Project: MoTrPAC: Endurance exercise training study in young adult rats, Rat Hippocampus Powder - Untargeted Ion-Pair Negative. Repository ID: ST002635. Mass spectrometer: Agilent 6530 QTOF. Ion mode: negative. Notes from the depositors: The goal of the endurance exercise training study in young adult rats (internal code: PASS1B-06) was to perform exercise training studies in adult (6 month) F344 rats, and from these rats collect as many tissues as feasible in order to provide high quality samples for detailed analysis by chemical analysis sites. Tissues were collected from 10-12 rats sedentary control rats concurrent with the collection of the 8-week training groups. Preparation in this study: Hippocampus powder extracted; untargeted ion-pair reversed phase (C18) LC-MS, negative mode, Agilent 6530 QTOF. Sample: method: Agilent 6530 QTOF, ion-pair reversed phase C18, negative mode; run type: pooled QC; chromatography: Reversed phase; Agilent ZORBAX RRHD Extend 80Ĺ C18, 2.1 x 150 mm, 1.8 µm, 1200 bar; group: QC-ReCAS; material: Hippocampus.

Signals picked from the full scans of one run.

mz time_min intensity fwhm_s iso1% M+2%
59.015 0.32 5.4e3 8 - -
463.009 1.00 7.4e3 8 - -
936.993 1.02 1.2e4 4 - -
873.012 1.02 7.7e3 5 - -
888.990 1.02 7.4e3 6 - -
955.002 1.02 7.0e3 4 - -
642.986 1.02 5.6e3 8 - -
1150.964 1.02 4.6e3 6 - -
1078.987 1.02 3.8e3 5 - -
1059.015 1.03 3.8e4 10 - -
1043.039 1.03 1.6e4 10 - -
1149.000 1.03 5.1e3 8 - -
904.966 1.03 4.9e3 11 - -
387.023 1.05 8.7e4 10 12 3
977.013 1.05 6.2e4 10 26 -
1141.016 1.05 2.3e4 10 - -
502.972 1.05 8.7e3 8 - -
59.014 1.05 7.5e3 10 - -
806.992 1.05 6.8e3 6 - -
724.990 1.05 5.7e3 6 - -
627.015 1.05 5.5e3 8 - -
822.966 1.05 3.9e3 11 - -
1166.973 1.05 3.6e3 6 - -
649.006 1.07 1.7e5 10 17 -
731.008 1.07 1.6e5 10 21 -
567.003 1.07 1.6e5 10 15 -
813.011 1.07 1.2e5 10 23 -
551.029 1.07 1.1e5 10 15 4
485.001 1.07 8.5e4 10 16 12
895.013 1.07 8.4e4 10 - -
469.027 1.07 8.0e4 10 15 4
141.016 1.07 6.2e4 11 7 -
305.022 1.07 6.1e4 10 10 -
402.998 1.07 5.3e4 10 13 11
500.975 1.07 4.2e4 9 - -
320.996 1.07 2.1e4 9 - -
418.972 1.07 2.0e4 6 - -
223.019 1.07 1.8e4 10 9 -
1041.977 1.07 5.9e3 5 64 -
1131.966 1.07 5.7e3 9 70 -
734.010 1.07 4.3e3 6 - -
817.091 1.07 4.3e3 6 - -
652.010 1.07 3.9e3 6 - -
746.982 1.08 1.5e5 9 21 20
664.980 1.08 1.2e5 9 19 19
828.985 1.08 1.2e5 10 24 20
582.976 1.08 1.0e5 8 - -
910.987 1.08 9.6e4 10 28 23
844.958 1.08 8.0e4 9 24 28
992.990 1.08 7.7e4 10 - -
926.961 1.08 7.4e4 9 27 32
1008.964 1.08 7.1e4 6 29 30
1090.964 1.08 5.1e4 8 38 31
1172.969 1.08 4.1e4 6 40 30
1156.994 1.08 3.6e4 7 - -
584.975 1.08 1.8e4 8 18 -
696.928 1.08 1.7e4 6 23 38
516.949 1.08 1.2e4 9 19 21
1158.993 1.08 9.6e3 9 - -
1124.915 1.08 8.6e3 7 - -
614.924 1.08 7.3e3 6 - -
1164.983 1.08 6.3e3 4 - -
1056.888 1.08 5.7e3 5 - -
1139.956 1.08 5.7e3 8 - -
1033.992 1.08 5.2e3 6 - -
1115.993 1.08 5.2e3 6 69 -
1000.978 1.08 5.0e3 9 62 -
995.992 1.08 4.7e3 9 - -
833.065 1.08 4.3e3 5 - -
959.973 1.08 4.1e3 8 94 -
735.090 1.08 4.1e3 6 - -
762.956 1.10 7.8e4 9 20 27
680.953 1.10 6.2e4 9 20 23
942.935 1.10 4.1e4 9 26 34
1024.937 1.10 4.1e4 6 29 37
598.951 1.10 3.8e4 9 18 26
860.932 1.10 3.7e4 6 22 36
1106.940 1.10 3.4e4 9 36 42
778.928 1.10 3.0e4 8 19 35
1188.940 1.10 2.8e4 7 40 41
1040.912 1.10 1.7e4 7 31 48
1122.914 1.10 1.7e4 7 - -
1075.994 1.10 1.7e4 7 75 29
958.908 1.10 1.4e4 6 30 45
876.906 1.10 1.0e4 6 23 46
1082.979 1.10 7.3e3 6 74 -
794.904 1.10 7.0e3 5 - -
1138.889 1.10 5.8e3 6 - -
1049.966 1.10 5.6e3 6 - -
1025.997 1.10 5.5e3 6 - -
1148.934 1.10 5.2e3 11 - -
1098.957 1.10 4.8e3 8 77 -
1057.951 1.10 4.7e3 5 - -
1124.480 1.10 4.5e3 8 - -
1180.959 1.10 4.5e3 8 93 -
967.964 1.10 4.3e3 5 - -
974.885 1.10 4.3e3 5 - -
751.063 1.10 4.1e3 6 - -
1016.953 1.10 4.1e3 8 - -
1173.474 1.10 4.1e3 6 65 -
